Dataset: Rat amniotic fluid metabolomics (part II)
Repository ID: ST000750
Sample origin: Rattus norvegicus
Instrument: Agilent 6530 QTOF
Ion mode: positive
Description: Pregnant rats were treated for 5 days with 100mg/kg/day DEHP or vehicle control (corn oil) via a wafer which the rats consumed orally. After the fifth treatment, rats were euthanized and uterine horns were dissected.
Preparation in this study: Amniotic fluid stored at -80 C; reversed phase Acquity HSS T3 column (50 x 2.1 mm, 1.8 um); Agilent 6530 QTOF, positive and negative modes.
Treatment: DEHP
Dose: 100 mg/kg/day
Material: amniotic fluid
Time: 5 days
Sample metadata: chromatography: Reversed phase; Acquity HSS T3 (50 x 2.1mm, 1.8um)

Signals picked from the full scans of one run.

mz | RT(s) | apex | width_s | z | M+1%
290.933 | 1677 | 2.1e3 | 8 | - | -
337.234 | 1679 | 1.8e3 | 12 | - | -
305.255 | 1681 | 1.8e3 | 18 | - | -
318.950 | 1683 | 1.7e3 | 11 | - | -
128.981 | 1683 | 2.1e3 | 5 | - | -
100.962 | 1683 | 1.8e3 | 46 | - | -
305.019 | 1684 | 2.4e3 | 15 | - | -
239.148 | 1684 | 1.8e3 | 11 | - | -
128.983 | 1685 | 2.2e3 | 8 | - | -
97.969 | 1685 | 1.7e3 | 14 | - | -
169.081 | 1686 | 2.4e3 | 8 | - | -
146.957 | 1686 | 2.3e3 | 40 | - | -
337.235 | 1686 | 1.9e3 | 6 | - | -
171.100 | 1686 | 1.8e3 | 26 | - | -
147.953 | 1687 | 3.3e3 | 9 | - | -
697.587 | 1689 | 3.2e3 | 65 | 1 | 38
229.943 | 1690 | 2.7e3 | 10 | - | -
672.616 | 1691 | 3.1e3 | 6 | - | -
673.609 | 1691 | 2.1e3 | 8 | - | -
309.213 | 1691 | 2.7e3 | 5 | - | -
739.600 | 1692 | 1.9e3 | 26 | 1 | 59
295.195 | 1692 | 3.2e3 | 14 | - | -
658.611 | 1693 | 2.9e3 | 7 | 1 | 61
158.995 | 1693 | 2.7e3 | 43 | - | -
143.029 | 1693 | 3.4e3 | 12 | - | -
117.959 | 1694 | 2.3e3 | 8 | - | -
168.016 | 1694 | 1.8e3 | 28 | - | -
147.952 | 1696 | 3.1e3 | 8 | - | -
305.005 | 1696 | 2.4e3 | 5 | - | -
361.327 | 1696 | 1.7e3 | 39 | - | -
182.973 | 1696 | 3.1e3 | 9 | - | -
142.031 | 1696 | 1.8e3 | 13 | - | -
205.987 | 1697 | 2.1e3 | 48 | - | -
309.210 | 1698 | 3.5e3 | 59 | - | -
603.533 | 1698 | 2.7e3 | 9 | 1 | 41
144.065 | 1698 | 2.5e3 | 6 | - | -
323.227 | 1698 | 2.5e3 | 62 | - | -
178.952 | 1699 | 1.8e3 | 4 | - | -
926.729 | 1699 | 7.2e3 | 50 | 1 | 42
158.998 | 1699 | 2.3e3 | 4 | - | -
128.978 | 1700 | 2.2e3 | 6 | - | -
290.929 | 1700 | 1.8e3 | 4 | - | -
851.709 | 1701 | 2.0e3 | 62 | - | -
147.956 | 1702 | 3.0e3 | 8 | - | -
185.112 | 1702 | 4.7e3 | 51 | - | -
672.579 | 1702 | 1.8e3 | 31 | - | -
318.944 | 1702 | 1.7e3 | 5 | - | -
722.592 | 1703 | 3.0e3 | 137 | - | -
239.151 | 1703 | 2.0e3 | 8 | - | -
395.223 | 1703 | 1.7e3 | 19 | - | -
178.950 | 1703 | 2.0e3 | 19 | - | -
152.947 | 1704 | 4.1e3 | 67 | - | -
143.028 | 1704 | 3.4e3 | 8 | - | -
305.019 | 1705 | 2.2e3 | 4 | - | -
393.297 | 1706 | 2.3e3 | 85 | - | -
304.948 | 1706 | 1.6e3 | 3 | - | -
147.952 | 1707 | 3.6e3 | 11 | - | -
128.983 | 1708 | 2.5e3 | 21 | - | -
146.956 | 1708 | 2.2e3 | 10 | - | -
229.943 | 1710 | 3.0e3 | 48 | - | -
875.710 | 1711 | 5.4e3 | 54 | 1 | 69
147.955 | 1711 | 3.3e3 | 10 | - | -
214.983 | 1711 | 2.1e3 | 21 | - | -
182.974 | 1712 | 3.1e3 | 8 | - | -
239.153 | 1712 | 2.0e3 | 11 | - | -
146.961 | 1712 | 1.9e3 | 6 | - | -
161.972 | 1713 | 1.8e3 | 60 | - | -
272.947 | 1714 | 3.0e3 | 22 | - | -
185.990 | 1714 | 3.9e3 | 31 | - | -
567.438 | 1714 | 1.7e3 | 10 | - | -
191.023 | 1716 | 1.9e3 | 36 | - | -
127.981 | 1717 | 5.9e3 | 15 | - | -
393.297 | 1717 | 2.2e3 | 18 | - | -
97.967 | 1717 | 1.7e3 | 5 | - | -
879.740 | 1717 | 7.6e3 | 99 | 1 | 64
128.983 | 1717 | 2.4e3 | 3 | - | -
337.240 | 1717 | 1.7e3 | 18 | - | -
336.224 | 1718 | 2.8e3 | 15 | - | -
239.149 | 1718 | 1.8e3 | 4 | - | -
337.236 | 1718 | 1.7e3 | 6 | - | -
147.958 | 1720 | 2.9e3 | 6 | - | -
142.031 | 1720 | 1.9e3 | 16 | - | -
296.216 | 1720 | 1.7e3 | 26 | - | -
182.971 | 1722 | 3.6e3 | 23 | - | -
178.951 | 1722 | 2.1e3 | 14 | - | -
168.018 | 1722 | 1.9e3 | 11 | - | -
127.967 | 1723 | 7.0e3 | 3 | - | -
267.169 | 1723 | 1.7e3 | 4 | - | -
318.951 | 1726 | 1.8e3 | 6 | - | -
309.210 | 1727 | 3.0e3 | 42 | - | -
144.065 | 1727 | 2.4e3 | 4 | - | -
146.958 | 1727 | 2.1e3 | 17 | - | -
239.148 | 1727 | 1.9e3 | 6 | - | -
178.952 | 1727 | 1.9e3 | 7 | - | -
395.224 | 1727 | 1.7e3 | 19 | - | -
305.018 | 1728 | 2.3e3 | 16 | - | -
171.098 | 1729 | 1.6e3 | 10 | - | -
817.612 | 1729 | 5.2e3 | 27 | - | -
100.961 | 1729 | 1.8e3 | 23 | - | -
127.956 | 1730 | 8.2e3 | 16 | - | -
671.575 | 1730 | 2.0e3 | 54 | - | -
825.694 | 1732 | 3.3e3 | 53 | - | -
128.980 | 1732 | 2.3e3 | 14 | - | -
924.716 | 1732 | 2.2e3 | 40 | - | -
214.983 | 1732 | 2.1e3 | 24 | - | -
178.951 | 1734 | 2.0e3 | 13 | - | -
818.616 | 1734 | 3.2e3 | 28 | - | -
295.196 | 1734 | 3.1e3 | 47 | - | -
133.971 | 1734 | 1.8e3 | 3 | - | -
144.065 | 1735 | 2.4e3 | 11 | - | -
337.235 | 1735 | 1.7e3 | 5 | - | -
127.981 | 1736 | 6.1e3 | 16 | - | -
305.004 | 1736 | 2.3e3 | 5 | - | -
270.935 | 1736 | 2.0e3 | 30 | - | -
142.032 | 1739 | 1.7e3 | 10 | - | -
128.982 | 1740 | 2.5e3 | 19 | - | -
923.714 | 1741 | 3.2e3 | 48 | - | -
182.972 | 1741 | 3.1e3 | 23 | - | -
826.697 | 1741 | 2.2e3 | 48 | - | -
337.235 | 1741 | 1.7e3 | 3 | - | -
873.694 | 1742 | 2.0e3 | 44 | - | -
323.231 | 1742 | 2.0e3 | 3 | - | -
133.971 | 1743 | 1.7e3 | 8 | - | -
144.979 | 1744 | 4.1e3 | 58 | - | -
155.128 | 1745 | 2.2e3 | 26 | - | -
214.987 | 1745 | 2.2e3 | 4 | - | -
338.341 | 1745 | 1.8e3 | 35 | 1 | 30
395.220 | 1745 | 1.7e3 | 6 | 1 | 38
337.239 | 1745 | 1.7e3 | 6 | - | -
147.954 | 1747 | 3.6e3 | 13 | - | -
973.725 | 1747 | 1.8e3 | 58 | - | -
305.019 | 1747 | 2.2e3 | 12 | - | -
178.949 | 1747 | 2.1e3 | 2 | - | -
171.098 | 1747 | 1.7e3 | 5 | - | -
229.945 | 1748 | 2.6e3 | 7 | - | -
323.227 | 1750 | 2.5e3 | 27 | - | -
395.222 | 1751 | 1.6e3 | 12 | - | -
147.952 | 1751 | 3.2e3 | 10 | - | -
147.978 | 1751 | 1.8e3 | 8 | - | -
100.963 | 1752 | 1.7e3 | 38 | - | -
185.990 | 1752 | 3.8e3 | 42 | - | -
709.557 | 1752 | 1.6e3 | 16 | 1 | 57
178.952 | 1753 | 2.1e3 | 10 | - | -
252.132 | 1753 | 1.8e3 | 5 | - | -
147.956 | 1753 | 3.1e3 | 17 | - | -
146.955 | 1753 | 2.3e3 | 6 | - | -
178.948 | 1753 | 2.3e3 | 5 | - | -
127.968 | 1754 | 7.0e3 | 4 | - | -
344.800 | 1754 | 2.7e3 | 10 | 2 | 56
337.236 | 1754 | 1.8e3 | 3 | - | -
155.127 | 1755 | 2.0e3 | 4 | - | -
170.989 | 1755 | 1.6e3 | 2 | - | -
127.981 | 1756 | 5.5e3 | 18 | - | -
650.645 | 1756 | 2.4e3 | 9 | 1 | 50
171.097 | 1756 | 1.8e3 | 8 | - | -
270.935 | 1757 | 1.7e3 | 5 | - | -
151.036 | 1757 | 1.6e3 | 25 | - | -
128.982 | 1758 | 3.1e3 | 18 | - | -
323.224 | 1758 | 2.6e3 | 4 | - | -
97.972 | 1758 | 1.8e3 | 12 | - | -
239.154 | 1760 | 1.9e3 | 6 | - | -
158.996 | 1760 | 3.2e3 | 59 | - | -
272.947 | 1761 | 3.3e3 | 46 | - | -
136.063 | 1761 | 2.2e3 | 103 | - | -
214.984 | 1761 | 2.2e3 | 30 | - | -
305.256 | 1763 | 1.6e3 | 6 | - | -
178.948 | 1763 | 2.0e3 | 7 | - | -
146.957 | 1764 | 1.9e3 | 13 | - | -
142.030 | 1764 | 1.6e3 | 11 | - | -
169.083 | 1764 | 2.1e3 | 6 | - | -
239.151 | 1765 | 1.9e3 | 5 | - | -
144.065 | 1765 | 2.4e3 | 4 | - | -
147.979 | 1766 | 1.9e3 | 8 | - | -
182.973 | 1766 | 3.2e3 | 20 | - | -
127.956 | 1767 | 8.0e3 | 46 | - | -
323.229 | 1767 | 2.5e3 | 15 | - | -
252.130 | 1767 | 1.7e3 | 18 | - | -
133.972 | 1768 | 2.1e3 | 6 | - | -
290.930 | 1768 | 1.8e3 | 12 | - | -
338.343 | 1769 | 1.7e3 | 4 | - | -
239.145 | 1769 | 1.7e3 | 3 | - | -
270.936 | 1769 | 1.7e3 | 8 | - | -
127.981 | 1770 | 6.0e3 | 19 | - | -
337.238 | 1770 | 1.6e3 | 15 | - | -
147.952 | 1771 | 3.2e3 | 11 | - | -
171.101 | 1771 | 1.8e3 | 18 | - | -
698.631 | 1771 | 1.7e3 | 14 | - | -
133.967 | 1771 | 1.8e3 | 5 | - | -
128.979 | 1772 | 2.3e3 | 4 | - | -
136.062 | 1773 | 1.9e3 | 17 | - | -
239.149 | 1773 | 1.7e3 | 4 | - | -
323.225 | 1774 | 2.2e3 | 7 | - | -
142.034 | 1775 | 1.6e3 | 3 | - | -
337.240 | 1775 | 1.7e3 | 6 | - | -
395.223 | 1775 | 1.7e3 | 12 | - | -
158.995 | 1777 | 2.5e3 | 7 | - | -
191.022 | 1777 | 2.2e3 | 28 | - | -
923.013 | 1777 | 1.8e3 | 30 | - | -
147.952 | 1778 | 3.0e3 | 7 | - | -
930.761 | 1778 | 1.7e3 | 37 | 1 | 53
146.960 | 1778 | 1.6e3 | 9 | - | -
272.947 | 1778 | 3.0e3 | 19 | - | -
136.065 | 1778 | 1.6e3 | 7 | - | -
270.937 | 1779 | 1.8e3 | 10 | - | -
239.148 | 1781 | 1.8e3 | 6 | - | -
267.165 | 1783 | 1.7e3 | 10 | - | -
158.997 | 1784 | 2.8e3 | 17 | - | -
182.973 | 1785 | 3.2e3 | 23 | - | -
252.130 | 1785 | 1.7e3 | 17 | - | -
239.153 | 1786 | 2.2e3 | 5 | - | -
133.971 | 1786 | 2.2e3 | 7 | - | -
309.213 | 1787 | 2.7e3 | 8 | 1 | 29
168.016 | 1788 | 2.1e3 | 64 | - | -
337.240 | 1788 | 1.7e3 | 14 | - | -
361.328 | 1789 | 1.8e3 | 8 | - | -
128.983 | 1789 | 2.6e3 | 21 | - | -
239.149 | 1791 | 1.7e3 | 7 | - | -
143.030 | 1791 | 6.1e3 | 52 | - | -
561.400 | 1791 | 2.9e3 | 3 | - | -
639.410 | 1791 | 2.2e3 | 4 | - | -
595.380 | 1791 | 2.1e3 | 2 | - | -
473.348 | 1791 | 2.1e3 | 3 | - | -
647.559 | 1793 | 2.6e3 | 9 | - | -
147.952 | 1793 | 2.9e3 | 5 | - | -
214.984 | 1794 | 2.0e3 | 20 | - | -
170.989 | 1795 | 2.1e3 | 5 | - | -
127.982 | 1798 | 5.8e3 | 11 | - | -
